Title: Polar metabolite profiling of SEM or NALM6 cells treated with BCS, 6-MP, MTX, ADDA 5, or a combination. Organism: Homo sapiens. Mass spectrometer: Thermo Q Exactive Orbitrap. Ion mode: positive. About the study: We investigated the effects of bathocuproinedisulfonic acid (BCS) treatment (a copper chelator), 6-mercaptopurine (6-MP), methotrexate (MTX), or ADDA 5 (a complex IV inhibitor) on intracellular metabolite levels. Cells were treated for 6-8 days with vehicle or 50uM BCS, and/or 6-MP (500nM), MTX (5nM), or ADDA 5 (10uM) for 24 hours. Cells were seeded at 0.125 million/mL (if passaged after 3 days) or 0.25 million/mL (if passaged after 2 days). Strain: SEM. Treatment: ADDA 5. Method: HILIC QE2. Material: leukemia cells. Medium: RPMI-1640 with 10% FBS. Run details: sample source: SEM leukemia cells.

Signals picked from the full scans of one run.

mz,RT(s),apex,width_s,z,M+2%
110.071,383,1.2e6,6,-,-
87.055,383,7.1e5,7,-,-
155.093,383,4.6e5,10,-,-
99.068,385,2.9e5,10,-,-
556.031,385,1.7e5,25,-,-
137.034,385,1.4e5,29,-,-
84.044,386,1.0e6,21,-,-
434.934,389,2.9e5,25,-,-
98.075,389,2.7e5,16,-,-
124.102,389,1.3e5,13,-,-
122.071,392,1.2e6,6,-,-
151.098,394,1.5e6,6,-,-
90.055,395,1.1e6,7,-,-
132.102,395,1.1e6,7,-,-
123.055,395,1.0e6,13,-,-
184.108,395,8.9e5,21,-,-
84.044,395,8.8e5,18,-,-
189.087,395,8.0e5,21,-,-
143.081,395,7.8e5,18,-,-
317.097,395,7.7e5,27,1,-
233.077,395,7.1e5,21,-,-
142.069,395,6.8e5,13,-,-
111.055,395,6.6e5,18,-,-
131.082,395,6.6e5,7,-,-
139.119,395,6.2e5,7,-,-
109.063,395,6.2e5,7,-,-
445.108,395,6.1e5,27,1,-
276.071,395,6.1e5,6,-,-
217.045,395,5.6e5,6,-,-
160.060,395,5.5e5,7,-,-
410.073,395,5.2e5,6,-,-
174.076,395,5.0e5,7,-,-
187.071,395,5.0e5,16,-,-
230.066,395,4.7e5,21,-,-
86.096,395,4.6e5,7,-,-
171.076,395,4.6e5,34,-,-
160.080,395,4.1e5,9,-,-
294.081,395,3.9e5,6,-,-
156.066,395,3.9e5,27,-,-
240.050,395,3.2e5,9,-,-
153.066,395,3.2e5,18,-,-
293.097,395,2.8e5,15,-,-
340.113,395,2.7e5,27,-,-
258.060,395,2.6e5,18,-,-
273.108,395,2.4e5,35,-,-
178.050,395,2.3e5,21,-,-
377.118,395,2.0e5,16,-,-
274.103,395,1.9e5,15,-,-
130.159,395,1.8e5,13,-,-
345.086,395,1.8e5,27,-,-
194.045,395,1.8e5,37,-,-
264.107,395,1.7e5,50,-,-
135.080,395,1.7e5,31,-,-
124.039,395,1.5e5,43,-,-
246.097,395,1.4e5,60,-,-
197.045,395,1.4e5,24,-,-
262.092,397,1.3e6,16,1,-
319.065,397,1.2e6,16,1,-
100.112,397,9.5e5,21,-,-
212.055,397,6.8e5,18,-,-
493.120,397,5.4e5,16,-,-
72.044,397,4.6e5,16,-,-
438.123,397,4.6e5,13,-,-
385.069,397,3.9e5,21,-,-
199.071,397,3.4e5,16,-,-
74.096,397,3.3e5,21,-,-
172.060,397,2.9e5,32,-,-
349.123,397,2.6e5,16,-,-
437.079,397,2.4e5,21,-,-
191.066,397,2.1e5,34,-,-
285.094,397,2.0e5,27,-,-
167.045,397,1.7e5,19,-,-
557.117,397,1.6e5,21,-,-
255.097,397,1.6e5,43,-,-
196.060,401,1.1e6,21,1,-
269.099,401,1.1e6,34,1,-
836.913,401,6.4e5,25,1,26
225.087,401,6.3e5,18,-,-
460.041,401,5.4e5,34,1,-
561.073,401,4.6e5,19,1,-
788.614,401,3.7e5,27,-,-
341.047,401,3.4e5,18,-,-
289.055,401,3.2e5,37,-,-
365.090,401,2.5e5,21,-,-
591.084,401,2.5e5,22,-,-
102.128,401,1.8e5,27,-,-
369.092,401,1.8e5,22,-,-
663.453,401,1.7e5,31,1,-
282.119,401,1.7e5,15,-,-
482.122,401,1.6e5,15,-,-
444.379,401,1.5e5,59,-,-
335.106,401,1.5e5,27,-,-
198.185,401,1.5e5,56,-,-
380.090,402,1.7e6,15,1,-
152.057,402,1.4e6,15,1,-
171.113,402,1.1e6,34,1,-
204.087,402,9.6e5,21,-,-
226.180,402,8.6e5,34,1,-
148.060,402,7.9e5,21,-,-
228.196,402,6.6e5,21,-,-
215.066,402,6.1e5,21,-,-
331.113,402,4.8e5,34,-,-
178.123,402,4.5e5,27,-,-
177.087,402,3.6e5,15,-,-
244.190,402,3.3e5,21,-,-
126.055,402,3.1e5,32,-,-
185.056,402,3.0e5,22,-,-
162.076,402,2.6e5,21,-,-
251.095,402,2.3e5,32,-,-
166.071,402,1.9e5,34,-,-
366.075,402,1.8e5,21,-,-
180.050,402,1.7e5,13,-,-
135.080,402,1.7e5,13,-,-
814.932,404,1.4e6,16,1,-
146.045,404,1.0e6,12,-,-
218.066,404,5.1e5,15,-,-
248.076,404,4.3e5,22,-,-
239.139,404,4.2e5,32,-,-
128.034,404,2.6e5,13,-,-
201.051,404,2.0e5,15,-,-
630.048,404,1.5e5,31,-,-
85.076,405,2.8e5,12,-,-
128.118,405,1.6e5,10,-,-
203.139,407,5.8e5,19,-,-
197.056,407,3.0e5,22,-,-
129.102,407,2.9e5,21,-,-
188.055,407,2.2e5,19,-,-
124.124,410,1.4e5,12,-,-
140.082,413,1.4e6,7,-,-
163.098,413,9.9e5,9,-,-
125.084,413,8.7e5,12,-,-
122.071,413,7.0e5,10,-,-
126.102,413,4.4e5,6,-,-
151.098,413,4.1e5,6,-,-
138.066,413,2.6e5,6,-,-
114.066,413,1.7e5,13,-,-
165.113,413,1.3e5,9,-,-
126.093,413,1.3e5,12,-,-
81.045,414,1.1e6,7,-,-
300.068,416,9.4e5,16,1,-
260.076,416,4.8e5,22,-,-
410.101,416,4.7e5,15,1,-
182.045,416,4.7e5,16,-,-
440.942,416,4.1e5,38,-,-
134.081,416,3.5e5,21,-,-
232.043,416,3.2e5,27,-,-
253.082,416,3.1e5,31,-,-
260.019,416,1.8e5,12,-,-
276.107,416,1.8e5,15,-,-
804.942,416,1.7e5,19,-,-
252.047,416,1.6e5,30,-,-
209.077,416,1.3e5,30,-,-
246.108,416,1.3e5,19,-,-
174.040,417,7.4e5,34,-,-
278.087,417,6.9e5,13,-,-
202.119,417,4.4e5,28,-,-
144.065,417,2.9e5,34,-,-
200.055,417,2.5e5,19,-,-
214.032,417,2.3e5,28,-,-
242.066,417,2.1e5,32,-,-
132.066,417,1.9e5,10,-,-
100.112,420,1.2e6,12,1,-
120.061,420,1.7e5,9,-,-
397.144,422,8.7e5,13,1,-
161.092,422,3.9e5,12,-,-
165.087,422,1.6e5,27,-,-
339.129,422,1.4e5,25,-,-
77.091,423,1.5e6,10,-,-
84.044,423,1.3e6,12,-,-
103.039,423,7.6e5,9,-,-
72.081,423,6.0e5,10,-,-
244.079,423,4.6e5,18,-,-
132.095,423,3.0e5,7,-,-
85.028,423,2.7e5,10,-,-
206.077,423,1.7e5,24,-,-
113.107,423,1.6e5,12,-,-
200.103,423,1.5e5,43,-,-
194.118,423,1.5e5,35,-,-
367.134,423,1.5e5,9,-,-
123.097,423,1.4e5,16,-,-
153.113,423,1.3e5,9,-,-
196.027,425,1.9e5,25,-,-
413.141,425,1.4e5,10,-,-
81.045,426,6.2e5,7,-,-
721.505,426,2.0e5,21,1,-
461.358,426,1.6e5,16,-,-
140.082,428,7.0e5,7,-,-
122.071,428,4.4e5,6,-,-
167.093,428,2.7e5,10,-,-
126.102,428,2.5e5,10,-,-
295.053,430,6.7e5,9,-,-
146.165,430,2.7e5,10,-,-
393.150,430,2.3e5,18,-,-
124.024,430,2.2e5,12,-,-
167.048,430,1.7e5,21,-,-
84.044,433,1.3e6,7,-,-
121.069,433,1.3e6,12,-,-
165.051,433,1.2e6,22,-,-
77.091,433,1.2e6,10,-,-
100.112,433,9.9e5,7,-,-
